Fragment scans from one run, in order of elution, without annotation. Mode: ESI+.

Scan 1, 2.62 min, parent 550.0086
Product m/z: 115.9621; 131.9740; 210.0954; 230.1107; 263.9016; 286.1736; 287.1776; 304.1025; 314.1629; 314.1912; 338.2756; 359.9657; 454.9366; 471.9706; 473.0297; 503.8514; 524.2343; 548.3029
RelativeIntensity: 16; 19; 22; 36; 21; 100; 18; 17; 15; 19; 19; 14; 15; 21; 14; 17; 23; 16

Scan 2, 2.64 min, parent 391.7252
Product m/z: 102.0409; 147.0666; 164.9264; 183.0745; 183.1110; 196.0843; 200.1344; 201.1439; 213.0629; 228.1302; 279.1651; 280.2116; 294.1819; 308.2101; 309.1366; 309.1970; 312.1815; 333.1548
RelativeIntensity: 24; 48; 24; 17; 36; 17; 100; 18; 30; 46; 17; 20; 33; 16; 15; 23; 24; 21

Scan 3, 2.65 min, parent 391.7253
Product m/z: 102.0549; 130.0513; 131.0564; 147.0760; 148.0825; 183.1471; 193.1310; 196.1116; 200.1021; 200.1371; 201.1365; 220.0921; 228.1358; 230.1174; 243.8558; 248.1120; 294.1768; 308.1905
RelativeIntensity: 42; 33; 17; 53; 30; 19; 21; 18; 22; 100; 34; 19; 35; 22; 24; 27; 39; 40

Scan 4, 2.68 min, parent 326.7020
Product m/z: 86.1012; 129.0645; 132.1018; 169.1327; 185.1637; 211.1626; 213.1572; 227.1034; 244.1228; 245.1255; 266.2566; 267.2655; 275.1306; 283.0685; 285.1282; 285.2851; 287.2798; 303.1151
RelativeIntensity: 19; 26; 26; 15; 44; 18; 51; 16; 100; 30; 22; 19; 16; 14; 14; 16; 14; 21

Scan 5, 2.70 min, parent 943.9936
Product m/z: 359.0639; 448.8347; 456.8509; 464.5522; 481.0119; 484.1534; 548.2495; 633.2550; 639.8283; 684.3245; 740.7808; 804.4383; 808.0375; 862.9837; 901.7733; 922.9904; 941.0062; 943.9937
RelativeIntensity: 7; 8; 10; 8; 11; 6; 7; 7; 5; 7; 5; 6; 7; 10; 5; 6; 7; 100

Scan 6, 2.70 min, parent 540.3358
Product m/z: 167.1311; 195.1087; 211.1450; 213.7816; 217.1157; 247.9218; 260.9547; 292.9322; 319.9361; 323.1730; 330.2010; 331.2005; 424.4642; 427.2428; 428.2563; 498.1594; 522.3354; 540.3374
RelativeIntensity: 16; 18; 26; 14; 14; 16; 17; 22; 17; 29; 38; 23; 20; 36; 33; 15; 16; 100

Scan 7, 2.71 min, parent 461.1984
Product m/z: 104.0523; 133.0622; 150.0578; 166.0863; 184.0609; 203.0848; 248.1302; 250.1063; 250.1347; 266.1332; 277.0840; 279.1486; 335.1810; 337.1917; 363.1849; 459.1699; 459.1993; 461.2003
RelativeIntensity: 11; 11; 36; 15; 10; 11; 10; 18; 11; 18; 10; 13; 12; 10; 14; 11; 16; 100

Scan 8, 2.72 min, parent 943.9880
Product m/z: 253.1473; 302.1382; 348.7521; 455.1885; 564.3251; 585.1456; 592.2952; 601.1547; 626.9105; 643.9583; 678.0178; 703.0266; 789.9899; 791.8809; 821.2961; 844.8105; 881.9915; 943.9977
RelativeIntensity: 6; 6; 7; 6; 8; 6; 6; 8; 8; 11; 4; 6; 5; 8; 5; 5; 6; 100

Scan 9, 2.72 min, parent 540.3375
Product m/z: 126.0545; 163.0823; 183.1487; 184.1498; 202.0782; 211.1503; 249.0006; 354.8619; 356.9053; 409.2447; 424.4758; 427.2528; 432.8944; 453.9474; 481.1690; 507.4904; 527.7869; 540.3337
RelativeIntensity: 22; 23; 56; 20; 30; 42; 22; 19; 27; 18; 28; 42; 20; 21; 27; 21; 22; 100

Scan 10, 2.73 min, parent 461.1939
Product m/z: 104.0340; 104.0500; 110.0694; 150.0579; 152.0575; 238.1177; 249.0955; 249.1231; 263.1306; 266.1294; 276.1129; 278.1335; 297.1639; 322.1354; 363.1799; 367.2267; 459.1884; 461.1978
RelativeIntensity: 22; 19; 30; 83; 25; 20; 21; 30; 21; 36; 21; 24; 21; 23; 30; 30; 54; 100

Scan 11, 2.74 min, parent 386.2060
Product m/z: 98.0750; 126.0504; 140.0623; 177.0475; 213.1033; 222.0543; 227.1424; 240.0831; 243.1490; 244.1437; 266.1246; 271.1444; 289.1632; 308.1669; 323.0872; 331.1689; 386.2042
RelativeIntensity: 20; 16; 9; 18; 13; 17; 4; 13; 19; 18; 15; 12; 51; 15; 13; 15; 100

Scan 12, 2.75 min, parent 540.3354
Product m/z: 85.1004; 133.0354; 183.1486; 206.9889; 211.1461; 249.0023; 256.9626; 308.1921; 319.9309; 330.1979; 331.1989; 351.9483; 427.2629; 428.2586; 431.8911; 498.4763; 507.5063; 514.9439
RelativeIntensity: 58; 95; 68; 61; 98; 61; 57; 65; 58; 51; 53; 72; 100; 88; 57; 57; 55; 83

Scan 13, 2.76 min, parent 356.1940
Product m/z: 129.0661; 164.1027; 175.0977; 214.9205; 271.1422; 272.1387; 276.9352; 300.0722; 345.2291; 356.1960
RelativeIntensity: 21; 6; 14; 9; 41; 14; 11; 15; 9; 100

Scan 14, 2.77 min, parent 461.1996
Product m/z: 104.0426; 150.0580; 151.0577; 155.0798; 172.0873; 176.0796; 197.1265; 216.9632; 229.1524; 235.1185; 249.1228; 250.1286; 263.1418; 266.1240; 278.1655; 395.2316; 419.7205; 461.1960
RelativeIntensity: 14; 20; 20; 16; 15; 16; 16; 15; 26; 17; 25; 16; 16; 25; 17; 17; 23; 100

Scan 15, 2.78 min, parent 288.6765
Product m/z: 86.0971; 87.0888; 110.0689; 111.0689; 116.0682; 117.0590; 178.1292; 183.1612; 211.1520; 223.1044; 223.1519; 234.1145; 251.1516; 252.0917; 252.1487
RelativeIntensity: 23; 6; 26; 5; 100; 5; 11; 5; 5; 5; 29; 6; 41; 5; 12

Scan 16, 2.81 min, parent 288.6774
Product m/z: 110.0351; 110.0699; 111.0584; 116.0713; 121.0770; 160.0751; 165.1363; 166.0586; 178.1304; 223.0814; 223.1540; 224.1628; 225.1572; 228.1374; 245.1760; 251.1475; 251.2335; 252.1473
RelativeIntensity: 7; 30; 5; 100; 6; 5; 7; 6; 7; 5; 65; 10; 5; 5; 5; 81; 5; 10

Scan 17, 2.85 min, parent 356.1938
Product m/z: 86.0967; 116.0691; 147.1178; 214.0110; 271.1382; 277.0406; 338.1982; 356.1900
RelativeIntensity: 7; 8; 6; 7; 11; 7; 7; 100

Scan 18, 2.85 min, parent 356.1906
Product m/z: 142.9341; 167.1273; 222.0367; 222.1185; 271.1390; 298.1048; 302.1827; 331.9957; 339.2102; 352.8578; 356.1949
RelativeIntensity: 6; 4; 6; 6; 9; 5; 6; 3; 3; 4; 100

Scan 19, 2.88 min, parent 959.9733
Product m/z: 253.0476; 318.1831; 330.9616; 350.9694; 416.1788; 462.2850; 523.2707; 578.3083; 657.9651; 716.2224; 741.1381; 789.9995; 808.3184; 831.1139; 901.9992; 953.9810; 958.0236; 959.9634
RelativeIntensity: 16; 10; 12; 14; 10; 20; 15; 11; 11; 10; 19; 17; 12; 12; 23; 10; 27; 100

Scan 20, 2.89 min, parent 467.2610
Product m/z: 150.0522; 155.0697; 178.0454; 179.1353; 188.0883; 213.1309; 255.1106; 295.9879; 313.0296; 354.1649; 356.6825; 358.9893; 382.2069; 383.2107; 398.9734; 401.0578; 408.9941; 467.2621
RelativeIntensity: 12; 14; 11; 8; 13; 20; 9; 17; 14; 10; 10; 13; 24; 13; 11; 12; 8; 100

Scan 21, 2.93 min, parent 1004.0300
Product m/z: 141.0546; 197.0827; 198.9768; 235.1351; 252.1377; 321.9306; 493.2748; 515.2150; 595.2633; 598.1982; 713.9760; 778.0471; 799.3347; 820.9910; 917.9604; 943.9958; 944.9734; 945.9914
RelativeIntensity: 10; 9; 14; 14; 13; 14; 7; 12; 9; 10; 8; 11; 14; 7; 8; 100; 14; 12

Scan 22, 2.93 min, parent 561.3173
Product m/z: 130.0466; 147.0760; 183.1587; 198.1236; 204.1006; 218.0806; 248.1247; 261.1526; 310.6770; 340.1625; 410.2375; 448.2043; 453.2432; 454.9934; 537.3192; 555.3137; 556.3122; 558.3215
RelativeIntensity: 14; 84; 13; 20; 12; 14; 44; 13; 14; 24; 13; 12; 37; 13; 14; 100; 52; 12

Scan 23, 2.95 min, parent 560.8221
Product m/z: 130.0477; 147.0778; 248.1236; 249.1289; 268.1594; 269.1140; 297.1750; 326.1791; 340.1641; 392.2301; 426.2574; 436.2202; 453.2426; 458.2769; 511.0462; 538.3325; 555.3102; 556.3142
RelativeIntensity: 39; 80; 100; 16; 11; 12; 12; 14; 34; 12; 14; 22; 18; 14; 12; 33; 89; 31

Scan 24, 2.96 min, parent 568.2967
Product m/z: 169.1316; 212.2249; 213.0856; 218.9717; 227.1288; 230.1117; 231.1150; 237.0685; 243.1312; 243.1572; 248.1244; 256.1564; 328.2237; 338.1323; 350.1466; 437.2174; 468.2359; 469.2471
RelativeIntensity: 14; 6; 6; 7; 7; 100; 14; 6; 7; 6; 8; 6; 6; 10; 10; 12; 11; 11

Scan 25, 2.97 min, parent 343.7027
Product m/z: 110.0655; 116.0686; 154.1651; 170.1083; 186.1351; 213.0313; 214.1206; 217.1365; 229.0757; 229.1162; 229.1543; 230.1608; 267.1606; 275.0087; 298.8981; 310.1947; 311.1871; 322.0549
RelativeIntensity: 10; 11; 14; 10; 19; 7; 7; 8; 12; 10; 100; 18; 9; 8; 12; 11; 9; 7

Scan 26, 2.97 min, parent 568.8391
Product m/z: 115.0876; 202.1403; 210.1508; 226.1096; 230.1141; 231.1064; 274.1337; 293.1447; 296.1370; 340.1983; 372.2645; 410.2695; 441.2652; 453.2290; 468.2418; 469.2556; 481.2772; 538.3174
RelativeIntensity: 12; 17; 17; 12; 100; 21; 13; 13; 19; 14; 12; 17; 14; 13; 12; 12; 13; 13

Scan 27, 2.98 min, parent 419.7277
Product m/z: 173.1425; 183.1454; 184.1529; 186.1150; 213.0712; 217.1387; 230.0724; 230.1115; 231.1158; 232.1074; 245.1234; 246.1229; 337.0818; 337.2256; 340.1620; 344.2134; 365.2283; 394.0836
RelativeIntensity: 7; 20; 14; 7; 7; 21; 10; 100; 14; 15; 15; 12; 8; 19; 9; 8; 7; 7

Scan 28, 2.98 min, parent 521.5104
Product m/z: 98.0985; 116.0636; 133.0500; 178.0818; 217.1403; 226.9784; 233.1029; 263.1380; 297.1097; 312.2060; 341.9462; 360.1842; 440.8528; 444.0408; 451.4976; 454.2045; 488.2241; 498.4854
RelativeIntensity: 48; 30; 39; 42; 100; 27; 27; 52; 31; 35; 52; 30; 27; 43; 32; 28; 27; 27

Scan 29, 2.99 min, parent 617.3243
Product m/z: 173.1272; 183.1430; 198.1194; 201.1156; 211.1407; 212.1462; 250.0886; 263.1335; 316.1805; 321.1366; 346.8983; 360.2054; 448.2372; 462.2326; 474.2096; 529.3080; 555.3119; 577.2932
RelativeIntensity: 57; 69; 23; 32; 96; 21; 21; 30; 100; 21; 22; 24; 26; 21; 33; 29; 24; 45

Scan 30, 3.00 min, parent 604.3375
Product m/z: 147.0760; 173.1225; 195.1100; 226.1194; 227.1194; 243.1046; 248.1255; 312.1927; 340.1637; 425.2465; 453.1953; 453.2514; 454.2483; 458.2547; 537.3185; 555.3117; 556.3182; 557.3113
RelativeIntensity: 20; 14; 7; 26; 5; 8; 23; 7; 24; 6; 7; 8; 8; 6; 11; 100; 27; 7

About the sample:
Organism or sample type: Staphylococcus aureus
MS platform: maXis
Sample: extract: ethyl acetate/methanol 50/50, SPE Oasis HLB; clinical group: atopic dermatitis; material: bacterial isolate extract
Study: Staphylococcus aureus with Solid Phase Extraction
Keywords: metabolomics, LC-MS
Accession: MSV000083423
